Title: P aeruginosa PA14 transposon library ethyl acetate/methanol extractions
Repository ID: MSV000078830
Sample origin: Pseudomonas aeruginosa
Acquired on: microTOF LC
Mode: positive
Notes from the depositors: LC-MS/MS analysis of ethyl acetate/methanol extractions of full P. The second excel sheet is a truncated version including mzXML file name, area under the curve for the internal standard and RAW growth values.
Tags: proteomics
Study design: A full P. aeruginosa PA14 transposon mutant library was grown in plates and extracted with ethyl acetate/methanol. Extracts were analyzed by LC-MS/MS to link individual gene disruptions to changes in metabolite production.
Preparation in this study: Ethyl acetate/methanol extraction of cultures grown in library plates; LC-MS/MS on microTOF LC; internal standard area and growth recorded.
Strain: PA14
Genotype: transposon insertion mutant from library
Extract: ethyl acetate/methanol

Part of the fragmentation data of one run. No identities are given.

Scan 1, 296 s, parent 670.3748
productMz 315.102 | relInt 999
productMz 381.262 | relInt 924
productMz 503.238 | relInt 740
productMz 527.316 | relInt 596
productMz 286.174 | relInt 495
productMz 171.066 | relInt 381
productMz 153.127 | relInt 272
productMz 409.171 | relInt 254
productMz 147.062 | relInt 237
productMz 211.133 | relInt 202
productMz 561.298 | relInt 202
productMz 177.010 | relInt 188
productMz 172.142 | relInt 180
productMz 245.029 | relInt 175
productMz 203.029 | relInt 166
productMz 171.126 | relInt 158
productMz 345.170 | relInt 149
productMz 305.122 | relInt 145

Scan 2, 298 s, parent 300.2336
productMz 300.234 | relInt 999
productMz 298.218 | relInt 568
productMz 159.070 | relInt 328
productMz 184.076 | relInt 260
productMz 172.076 | relInt 229
productMz 185.085 | relInt 133
productMz 198.093 | relInt 59
productMz 186.090 | relInt 54
productMz 173.080 | relInt 51
productMz 168.082 | relInt 39
productMz 175.066 | relInt 31
productMz 160.075 | relInt 17
productMz 146.057 | relInt 17
productMz 214.123 | relInt 11

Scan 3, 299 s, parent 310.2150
productMz 159.067 | relInt 999
productMz 172.077 | relInt 804
productMz 175.061 | relInt 585
productMz 146.055 | relInt 422
productMz 185.080 | relInt 422
productMz 158.061 | relInt 390
productMz 111.020 | relInt 366
productMz 188.070 | relInt 309
productMz 123.112 | relInt 300
productMz 210.098 | relInt 300
productMz 130.068 | relInt 276
productMz 161.045 | relInt 276
productMz 212.101 | relInt 260
productMz 201.113 | relInt 252
productMz 116.988 | relInt 244
productMz 267.063 | relInt 244
productMz 198.082 | relInt 219
productMz 173.088 | relInt 211

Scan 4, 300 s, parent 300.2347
productMz 300.234 | relInt 999
productMz 298.218 | relInt 548
productMz 159.070 | relInt 286
productMz 184.076 | relInt 254
productMz 172.077 | relInt 204
productMz 185.083 | relInt 149
productMz 186.091 | relInt 58
productMz 160.075 | relInt 38
productMz 168.082 | relInt 36
productMz 173.080 | relInt 28
productMz 198.091 | relInt 18
productMz 187.093 | relInt 11

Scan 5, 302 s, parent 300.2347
productMz 300.233 | relInt 999
productMz 298.218 | relInt 331
productMz 159.069 | relInt 293
productMz 172.076 | relInt 174
productMz 184.077 | relInt 166
productMz 185.084 | relInt 101
productMz 173.082 | relInt 60
productMz 186.091 | relInt 45
productMz 160.073 | relInt 39
productMz 198.094 | relInt 25
productMz 168.083 | relInt 20
productMz 200.106 | relInt 13
productMz 214.117 | relInt 9
productMz 169.079 | relInt 8
productMz 215.130 | relInt 7
productMz 242.150 | relInt 7
productMz 174.081 | relInt 7

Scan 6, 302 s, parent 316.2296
productMz 316.231 | relInt 999
productMz 314.214 | relInt 683
productMz 175.063 | relInt 328
productMz 159.070 | relInt 281
productMz 188.073 | relInt 124
productMz 162.059 | relInt 97
productMz 186.088 | relInt 92
productMz 146.061 | relInt 71
productMz 172.075 | relInt 70
productMz 176.068 | relInt 62
productMz 174.059 | relInt 58
productMz 198.093 | relInt 54
productMz 189.072 | relInt 51
productMz 298.224 | relInt 45
productMz 158.061 | relInt 42
productMz 184.077 | relInt 40
productMz 212.109 | relInt 31
productMz 202.092 | relInt 28

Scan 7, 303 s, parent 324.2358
productMz 324.235 | relInt 999
productMz 184.075 | relInt 675
productMz 172.076 | relInt 567
productMz 198.094 | relInt 501
productMz 190.035 | relInt 341
productMz 159.069 | relInt 223
productMz 186.089 | relInt 188
productMz 173.081 | relInt 178
productMz 180.058 | relInt 129
productMz 200.106 | relInt 125
productMz 160.076 | relInt 122
productMz 210.092 | relInt 115
productMz 170.064 | relInt 108
productMz 146.031 | relInt 101
productMz 245.128 | relInt 101
productMz 184.153 | relInt 97
productMz 199.101 | relInt 94
productMz 224.103 | relInt 94

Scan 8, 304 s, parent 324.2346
productMz 324.231 | relInt 999
productMz 172.075 | relInt 845
productMz 184.075 | relInt 452
productMz 198.094 | relInt 360
productMz 159.069 | relInt 168
productMz 173.077 | relInt 148
productMz 199.099 | relInt 136
productMz 224.107 | relInt 136
productMz 186.097 | relInt 118
productMz 190.035 | relInt 109
productMz 158.059 | relInt 100
productMz 230.019 | relInt 100
productMz 108.092 | relInt 98
productMz 160.075 | relInt 95
productMz 270.890 | relInt 92
productMz 294.298 | relInt 92
productMz 238.142 | relInt 86
productMz 146.056 | relInt 83

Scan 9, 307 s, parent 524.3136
productMz 357.188 | relInt 999
productMz 381.254 | relInt 722
productMz 211.133 | relInt 524
productMz 153.125 | relInt 198
productMz 299.117 | relInt 145
productMz 177.003 | relInt 120
productMz 221.040 | relInt 120
productMz 424.203 | relInt 120
productMz 171.138 | relInt 116
productMz 287.125 | relInt 116
productMz 415.228 | relInt 116
productMz 338.207 | relInt 111
productMz 193.117 | relInt 107
productMz 227.099 | relInt 107
productMz 382.259 | relInt 107
productMz 393.141 | relInt 103
productMz 158.997 | relInt 99
productMz 169.051 | relInt 99

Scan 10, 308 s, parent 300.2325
productMz 300.231 | relInt 999
productMz 298.216 | relInt 711
productMz 159.069 | relInt 256
productMz 184.075 | relInt 233
productMz 185.082 | relInt 191
productMz 172.078 | relInt 168
productMz 186.090 | relInt 51
productMz 160.078 | relInt 47
productMz 130.068 | relInt 35
productMz 173.083 | relInt 35
productMz 177.044 | relInt 34
productMz 200.061 | relInt 33
productMz 169.086 | relInt 33
productMz 168.081 | relInt 32
productMz 158.058 | relInt 27
productMz 120.027 | relInt 25
productMz 120.965 | relInt 25
productMz 219.177 | relInt 25

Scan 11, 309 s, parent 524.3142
productMz 381.262 | relInt 999
productMz 357.187 | relInt 975
productMz 211.127 | relInt 606
productMz 409.172 | relInt 281
productMz 85.028 | relInt 241
productMz 398.212 | relInt 233
productMz 350.162 | relInt 185
productMz 287.117 | relInt 165
productMz 245.032 | relInt 156
productMz 433.233 | relInt 148
productMz 207.008 | relInt 124
productMz 263.109 | relInt 124
productMz 245.105 | relInt 120
productMz 135.117 | relInt 116
productMz 183.099 | relInt 112
productMz 254.140 | relInt 112
productMz 219.017 | relInt 108
productMz 410.168 | relInt 108

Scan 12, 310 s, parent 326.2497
productMz 326.248 | relInt 999
productMz 324.232 | relInt 508
productMz 172.078 | relInt 390
productMz 159.068 | relInt 291
productMz 198.091 | relInt 236
productMz 184.073 | relInt 184
productMz 173.079 | relInt 127
productMz 185.082 | relInt 90
productMz 160.073 | relInt 61
productMz 186.092 | relInt 60
productMz 199.101 | relInt 55
productMz 210.089 | relInt 37
productMz 225.113 | relInt 34
productMz 183.066 | relInt 34
productMz 212.105 | relInt 33
productMz 200.104 | relInt 24
productMz 211.101 | relInt 20
productMz 190.029 | relInt 19

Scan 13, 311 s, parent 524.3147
productMz 357.188 | relInt 999
productMz 381.257 | relInt 751
productMz 211.129 | relInt 476
productMz 305.127 | relInt 252
productMz 263.044 | relInt 221
productMz 317.128 | relInt 197
productMz 329.133 | relInt 197
productMz 153.132 | relInt 194
productMz 187.053 | relInt 163
productMz 339.673 | relInt 151
productMz 169.050 | relInt 143
productMz 271.114 | relInt 143
productMz 355.141 | relInt 143
productMz 207.017 | relInt 135
productMz 281.054 | relInt 135
productMz 171.138 | relInt 128
productMz 427.174 | relInt 128
productMz 247.097 | relInt 124

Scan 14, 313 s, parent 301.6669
productMz 172.079 | relInt 999
productMz 175.067 | relInt 815
productMz 159.065 | relInt 790
productMz 299.217 | relInt 358
productMz 186.063 | relInt 349
productMz 97.063 | relInt 316
productMz 209.086 | relInt 300
productMz 173.080 | relInt 291
productMz 155.052 | relInt 283
productMz 188.069 | relInt 283
productMz 218.065 | relInt 241
productMz 174.056 | relInt 233
productMz 185.094 | relInt 225
productMz 205.096 | relInt 216
productMz 227.099 | relInt 216
productMz 202.079 | relInt 208
productMz 206.092 | relInt 208
productMz 160.071 | relInt 200

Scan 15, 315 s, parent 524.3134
productMz 357.188 | relInt 999
productMz 381.263 | relInt 893
productMz 211.131 | relInt 524
productMz 263.121 | relInt 225
productMz 409.173 | relInt 212
productMz 171.136 | relInt 204
productMz 433.247 | relInt 204
productMz 287.121 | relInt 134
productMz 305.125 | relInt 129
productMz 373.225 | relInt 127
productMz 415.240 | relInt 123
productMz 153.129 | relInt 119
productMz 245.112 | relInt 119
productMz 228.099 | relInt 106
productMz 245.031 | relInt 106
productMz 331.141 | relInt 106
productMz 323.140 | relInt 104
productMz 207.027 | relInt 102

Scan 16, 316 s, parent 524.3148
productMz 211.132 | relInt 999
productMz 381.262 | relInt 818
productMz 357.189 | relInt 811
productMz 153.127 | relInt 398
productMz 305.127 | relInt 348
productMz 245.104 | relInt 318
productMz 287.116 | relInt 206
productMz 263.117 | relInt 192
productMz 382.262 | relInt 190
productMz 415.229 | relInt 183
productMz 158.990 | relInt 158
productMz 391.162 | relInt 158
productMz 171.140 | relInt 146
productMz 263.036 | relInt 128
productMz 135.115 | relInt 123
productMz 169.049 | relInt 121
productMz 85.030 | relInt 118
productMz 317.127 | relInt 114

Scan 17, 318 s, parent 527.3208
productMz 527.329 | relInt 999
productMz 381.266 | relInt 802
productMz 211.134 | relInt 734
productMz 357.192 | relInt 516
productMz 212.129 | relInt 146
productMz 382.268 | relInt 133
productMz 187.062 | relInt 120
productMz 358.195 | relInt 112
productMz 305.128 | relInt 101
productMz 263.119 | relInt 92
productMz 177.010 | relInt 79
productMz 287.121 | relInt 72
productMz 169.051 | relInt 66
productMz 185.015 | relInt 51
productMz 98.975 | relInt 48
productMz 263.053 | relInt 48
productMz 203.029 | relInt 46
productMz 374.166 | relInt 44

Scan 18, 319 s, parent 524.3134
productMz 381.261 | relInt 999
productMz 357.187 | relInt 732
productMz 211.132 | relInt 568
productMz 153.129 | relInt 241
productMz 415.245 | relInt 211
productMz 171.140 | relInt 205
productMz 391.162 | relInt 190
productMz 263.044 | relInt 182
productMz 135.118 | relInt 149
productMz 185.011 | relInt 146
productMz 358.192 | relInt 134
productMz 373.236 | relInt 128
productMz 305.127 | relInt 126
productMz 433.252 | relInt 126
productMz 281.126 | relInt 123
productMz 187.054 | relInt 121
productMz 205.091 | relInt 116
productMz 331.141 | relInt 113

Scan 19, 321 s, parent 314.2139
productMz 314.216 | relInt 999
productMz 175.065 | relInt 779
productMz 245.107 | relInt 585
productMz 188.074 | relInt 314
productMz 146.061 | relInt 297
productMz 263.122 | relInt 241
productMz 162.059 | relInt 220
productMz 186.051 | relInt 207
productMz 174.057 | relInt 194
productMz 85.028 | relInt 190
productMz 202.089 | relInt 187
productMz 227.092 | relInt 160
productMz 176.068 | relInt 144
productMz 312.218 | relInt 144
productMz 246.107 | relInt 137
productMz 171.070 | relInt 124
productMz 254.151 | relInt 124
productMz 98.975 | relInt 120

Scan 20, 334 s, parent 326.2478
productMz 326.245 | relInt 999
productMz 184.076 | relInt 350
productMz 271.119 | relInt 122
productMz 172.067 | relInt 117
productMz 185.078 | relInt 102
productMz 190.035 | relInt 90
productMz 203.023 | relInt 75
productMz 235.100 | relInt 70
productMz 159.071 | relInt 67
productMz 186.090 | relInt 64
productMz 159.005 | relInt 56
productMz 189.038 | relInt 53
productMz 245.035 | relInt 52
productMz 253.098 | relInt 52
productMz 137.006 | relInt 50
productMz 85.028 | relInt 49
productMz 236.099 | relInt 49
productMz 241.134 | relInt 49

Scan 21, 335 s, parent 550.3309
productMz 407.284 | relInt 999
productMz 357.189 | relInt 717
productMz 211.132 | relInt 551
productMz 263.125 | relInt 305
productMz 153.129 | relInt 260
productMz 85.030 | relInt 251
productMz 305.127 | relInt 188
productMz 127.868 | relInt 184
productMz 203.023 | relInt 184
productMz 116.988 | relInt 179
productMz 335.131 | relInt 179
productMz 307.946 | relInt 170
productMz 227.128 | relInt 166
productMz 315.146 | relInt 166
productMz 212.129 | relInt 161
productMz 253.108 | relInt 161
productMz 209.086 | relInt 157
productMz 264.134 | relInt 152

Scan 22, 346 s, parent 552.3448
productMz 409.291 | relInt 999
productMz 357.184 | relInt 595
productMz 211.133 | relInt 477
productMz 239.156 | relInt 292
productMz 335.131 | relInt 198
productMz 199.172 | relInt 195
productMz 273.136 | relInt 167
productMz 263.045 | relInt 157
productMz 385.213 | relInt 157
productMz 184.050 | relInt 150
productMz 203.020 | relInt 150
productMz 85.030 | relInt 146
productMz 177.010 | relInt 129
productMz 191.024 | relInt 129
productMz 461.266 | relInt 129
productMz 237.120 | relInt 125
productMz 330.086 | relInt 122
productMz 410.302 | relInt 122

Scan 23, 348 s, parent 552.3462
productMz 409.293 | relInt 999
productMz 357.186 | relInt 924
productMz 211.130 | relInt 821
productMz 385.222 | relInt 377
productMz 239.168 | relInt 258
productMz 181.155 | relInt 233
productMz 169.046 | relInt 229
productMz 153.125 | relInt 219
productMz 315.155 | relInt 209
productMz 263.047 | relInt 177
productMz 410.290 | relInt 163
productMz 187.058 | relInt 143
productMz 443.268 | relInt 136
productMz 237.032 | relInt 126
productMz 85.035 | relInt 114
productMz 407.294 | relInt 114
productMz 221.107 | relInt 109
productMz 317.123 | relInt 107

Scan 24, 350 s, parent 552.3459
productMz 409.295 | relInt 999
productMz 357.194 | relInt 595
productMz 385.218 | relInt 443
productMz 211.133 | relInt 361
productMz 239.168 | relInt 298
productMz 305.129 | relInt 220
productMz 358.199 | relInt 181
productMz 199.166 | relInt 177
productMz 423.245 | relInt 174
productMz 409.396 | relInt 149
productMz 231.154 | relInt 142
productMz 273.145 | relInt 135
productMz 349.149 | relInt 135
productMz 287.129 | relInt 124
productMz 307.711 | relInt 120
productMz 347.151 | relInt 120
productMz 330.132 | relInt 117
productMz 306.159 | relInt 113

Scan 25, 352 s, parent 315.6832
productMz 175.064 | relInt 999
productMz 188.071 | relInt 858
productMz 295.183 | relInt 229
productMz 147.069 | relInt 222
productMz 146.059 | relInt 215
productMz 154.022 | relInt 207
productMz 176.061 | relInt 207
productMz 245.117 | relInt 200
productMz 178.020 | relInt 192
productMz 159.066 | relInt 185
productMz 189.072 | relInt 178
productMz 272.192 | relInt 170
productMz 313.202 | relInt 163
productMz 215.045 | relInt 141
productMz 186.056 | relInt 126

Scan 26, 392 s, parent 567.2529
productMz 294.063 | relInt 999
productMz 265.253 | relInt 268
productMz 567.254 | relInt 240
productMz 295.064 | relInt 194
productMz 266.083 | relInt 134
productMz 191.182 | relInt 126
productMz 283.259 | relInt 123
productMz 247.237 | relInt 108
productMz 268.168 | relInt 94
productMz 383.206 | relInt 94
productMz 279.225 | relInt 86
productMz 83.088 | relInt 80
productMz 107.086 | relInt 77
productMz 163.152 | relInt 77
productMz 400.058 | relInt 77
productMz 565.368 | relInt 77
productMz 266.247 | relInt 74
productMz 343.112 | relInt 68

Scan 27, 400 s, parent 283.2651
productMz 186.056 | relInt 999
productMz 175.064 | relInt 304
productMz 202.086 | relInt 185
productMz 185.080 | relInt 179
productMz 184.076 | relInt 168
productMz 147.062 | relInt 163
productMz 146.060 | relInt 141
productMz 201.081 | relInt 141
productMz 174.088 | relInt 136
productMz 200.083 | relInt 136
productMz 226.092 | relInt 136
productMz 88.076 | relInt 119
productMz 81.073 | relInt 109
productMz 224.103 | relInt 109
productMz 168.152 | relInt 103
productMz 172.075 | relInt 103

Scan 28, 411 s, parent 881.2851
productMz 471.105 | relInt 999
productMz 473.102 | relInt 544
productMz 172.117 | relInt 415
productMz 472.107 | relInt 215
productMz 116.056 | relInt 95
productMz 475.105 | relInt 92
productMz 474.100 | relInt 52
productMz 173.117 | relInt 42
productMz 286.028 | relInt 42
productMz 804.840 | relInt 24
productMz 287.035 | relInt 23
productMz 270.030 | relInt 22
productMz 289.040 | relInt 22
productMz 476.111 | relInt 21

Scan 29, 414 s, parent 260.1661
productMz 260.167 | relInt 999
productMz 175.064 | relInt 409
productMz 146.061 | relInt 156
productMz 174.056 | relInt 121
productMz 186.054 | relInt 105
productMz 162.058 | relInt 104
productMz 176.066 | relInt 98
productMz 258.150 | relInt 89
productMz 160.076 | relInt 71
productMz 147.067 | relInt 67
productMz 188.069 | relInt 64
productMz 214.093 | relInt 44
productMz 106.040 | relInt 39
productMz 202.083 | relInt 35
productMz 133.056 | relInt 32
productMz 148.073 | relInt 27
productMz 190.091 | relInt 27
productMz 159.069 | relInt 26

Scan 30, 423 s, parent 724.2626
productMz 683.230 | relInt 999
productMz 685.232 | relInt 420
productMz 684.230 | relInt 332
productMz 667.192 | relInt 156
productMz 359.049 | relInt 112
productMz 686.233 | relInt 111
productMz 333.031 | relInt 68
productMz 415.115 | relInt 63
productMz 381.065 | relInt 62
productMz 361.060 | relInt 52
productMz 349.059 | relInt 51
productMz 351.061 | relInt 51
productMz 286.185 | relInt 47
productMz 417.112 | relInt 46
productMz 687.238 | relInt 44
productMz 549.213 | relInt 43
productMz 618.452 | relInt 42
productMz 435.100 | relInt 41

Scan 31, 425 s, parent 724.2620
productMz 683.235 | relInt 999
productMz 684.237 | relInt 485
productMz 685.232 | relInt 468
productMz 667.205 | relInt 178
productMz 668.215 | relInt 95
productMz 686.239 | relInt 93
productMz 669.209 | relInt 91
productMz 415.109 | relInt 85
productMz 359.046 | relInt 82
productMz 279.113 | relInt 68
productMz 333.030 | relInt 59
productMz 627.172 | relInt 55
productMz 417.102 | relInt 51
productMz 433.120 | relInt 49
productMz 337.150 | relInt 46
productMz 400.080 | relInt 45
productMz 549.207 | relInt 42
productMz 670.204 | relInt 42

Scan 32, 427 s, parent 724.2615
productMz 683.233 | relInt 999
productMz 685.234 | relInt 527
productMz 684.235 | relInt 283
productMz 667.197 | relInt 160
productMz 686.234 | relInt 131
productMz 415.112 | relInt 105
productMz 359.051 | relInt 73
productMz 549.219 | relInt 55
productMz 669.208 | relInt 52
productMz 627.164 | relInt 51
productMz 349.074 | relInt 49
productMz 435.110 | relInt 46
productMz 477.048 | relInt 46
productMz 333.031 | relInt 41
productMz 668.214 | relInt 41
productMz 293.006 | relInt 40
productMz 399.085 | relInt 38
productMz 495.075 | relInt 35

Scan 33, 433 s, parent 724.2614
productMz 683.240 | relInt 999
productMz 684.236 | relInt 583
productMz 685.436 | relInt 473
productMz 685.235 | relInt 448
productMz 667.195 | relInt 369
productMz 668.206 | relInt 236
productMz 669.182 | relInt 233
productMz 415.117 | relInt 217
productMz 686.427 | relInt 217
productMz 385.266 | relInt 195
productMz 687.239 | relInt 176
productMz 241.192 | relInt 167
productMz 288.199 | relInt 161
productMz 701.259 | relInt 120
productMz 286.171 | relInt 110
productMz 333.977 | relInt 110
productMz 686.262 | relInt 107
productMz 287.190 | relInt 101

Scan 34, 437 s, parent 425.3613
productMz 425.362 | relInt 999
productMz 222.055 | relInt 107
productMz 121.105 | relInt 68
productMz 243.085 | relInt 68
productMz 109.101 | relInt 66
productMz 423.195 | relInt 59
productMz 160.108 | relInt 56
productMz 187.106 | relInt 54
productMz 224.045 | relInt 51

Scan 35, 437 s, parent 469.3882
productMz 469.383 | relInt 999
productMz 172.118 | relInt 151
productMz 286.049 | relInt 87
productMz 376.325 | relInt 87
productMz 116.059 | relInt 77
productMz 425.319 | relInt 77
productMz 173.113 | relInt 74
productMz 451.352 | relInt 74
productMz 322.315 | relInt 64
productMz 424.360 | relInt 64
productMz 467.385 | relInt 60

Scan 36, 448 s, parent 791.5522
productMz 129.104 | relInt 999
productMz 130.160 | relInt 599
productMz 496.280 | relInt 142
productMz 131.165 | relInt 110
productMz 686.439 | relInt 75
productMz 552.335 | relInt 73
productMz 127.078 | relInt 60
productMz 125.100 | relInt 54
productMz 685.435 | relInt 54
productMz 495.273 | relInt 52
productMz 122.110 | relInt 43

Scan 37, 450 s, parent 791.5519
productMz 129.104 | relInt 999
productMz 130.161 | relInt 880
productMz 124.090 | relInt 130
productMz 685.431 | relInt 118
productMz 130.100 | relInt 98
productMz 131.168 | relInt 89
productMz 132.096 | relInt 80
productMz 440.262 | relInt 60
productMz 495.290 | relInt 60
productMz 281.257 | relInt 51
productMz 552.342 | relInt 45
productMz 551.338 | relInt 29

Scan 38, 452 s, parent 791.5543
productMz 129.103 | relInt 999
productMz 130.158 | relInt 554
productMz 316.765 | relInt 107
productMz 685.418 | relInt 64
productMz 134.096 | relInt 59
productMz 286.174 | relInt 57
productMz 308.291 | relInt 57
productMz 274.182 | relInt 55
productMz 495.271 | relInt 55
productMz 124.082 | relInt 52
productMz 130.100 | relInt 50
productMz 198.971 | relInt 50
productMz 288.204 | relInt 50
productMz 289.201 | relInt 50
productMz 747.472 | relInt 50
productMz 359.248 | relInt 48
productMz 527.336 | relInt 48
productMz 608.383 | relInt 38

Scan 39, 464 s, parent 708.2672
productMz 667.234 | relInt 999
productMz 669.229 | relInt 435
productMz 668.242 | relInt 304
productMz 670.226 | relInt 104
productMz 383.084 | relInt 104
productMz 651.198 | relInt 79
productMz 279.109 | relInt 78
productMz 685.243 | relInt 78
productMz 653.185 | relInt 72
productMz 333.053 | relInt 69
productMz 433.118 | relInt 69
productMz 299.016 | relInt 62
productMz 415.103 | relInt 59
productMz 417.120 | relInt 57
productMz 385.071 | relInt 49
productMz 671.210 | relInt 46
productMz 477.156 | relInt 45
productMz 315.048 | relInt 41

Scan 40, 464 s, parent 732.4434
productMz 732.434 | relInt 999
productMz 526.268 | relInt 475
productMz 508.250 | relInt 217
productMz 258.152 | relInt 146
productMz 689.448 | relInt 143
productMz 527.269 | relInt 128
productMz 687.438 | relInt 125
productMz 243.094 | relInt 110
productMz 274.170 | relInt 107
productMz 370.116 | relInt 97
productMz 470.212 | relInt 89
productMz 162.057 | relInt 77
productMz 688.444 | relInt 77
productMz 191.145 | relInt 72
productMz 230.162 | relInt 69
productMz 315.177 | relInt 69
productMz 403.185 | relInt 69
productMz 193.133 | relInt 64

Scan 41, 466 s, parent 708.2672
productMz 667.232 | relInt 999
productMz 669.229 | relInt 520
productMz 668.230 | relInt 132
productMz 433.118 | relInt 131
productMz 653.203 | relInt 131
productMz 670.230 | relInt 121
productMz 383.082 | relInt 89
productMz 385.078 | relInt 87
productMz 685.215 | relInt 77
productMz 317.030 | relInt 70
productMz 607.373 | relInt 69
productMz 335.039 | relInt 66
productMz 651.200 | relInt 62
productMz 435.107 | relInt 61
productMz 299.008 | relInt 55
productMz 652.215 | relInt 53
productMz 472.763 | relInt 52
productMz 479.076 | relInt 48

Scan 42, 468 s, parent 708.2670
productMz 667.238 | relInt 999
productMz 669.231 | relInt 621
productMz 668.234 | relInt 603
productMz 670.234 | relInt 399
productMz 433.112 | relInt 153
productMz 651.219 | relInt 141
productMz 460.224 | relInt 123
productMz 663.453 | relInt 117
productMz 383.075 | relInt 114
productMz 401.136 | relInt 111
productMz 463.054 | relInt 111
productMz 350.066 | relInt 102
productMz 616.837 | relInt 93
productMz 495.280 | relInt 90
productMz 593.444 | relInt 90
productMz 447.028 | relInt 87
productMz 596.149 | relInt 87
productMz 288.205 | relInt 84

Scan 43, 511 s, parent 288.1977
productMz 288.197 | relInt 999
productMz 286.178 | relInt 641
productMz 186.056 | relInt 519
productMz 175.063 | relInt 478
productMz 188.066 | relInt 207
productMz 159.066 | relInt 96
productMz 184.077 | relInt 93
productMz 146.057 | relInt 92
productMz 147.067 | relInt 67
productMz 200.075 | relInt 64
productMz 176.067 | relInt 61
productMz 189.078 | relInt 39
productMz 130.068 | relInt 37
productMz 258.190 | relInt 35
productMz 174.050 | relInt 32
productMz 143.069 | relInt 31
productMz 148.068 | relInt 30
productMz 139.072 | relInt 27
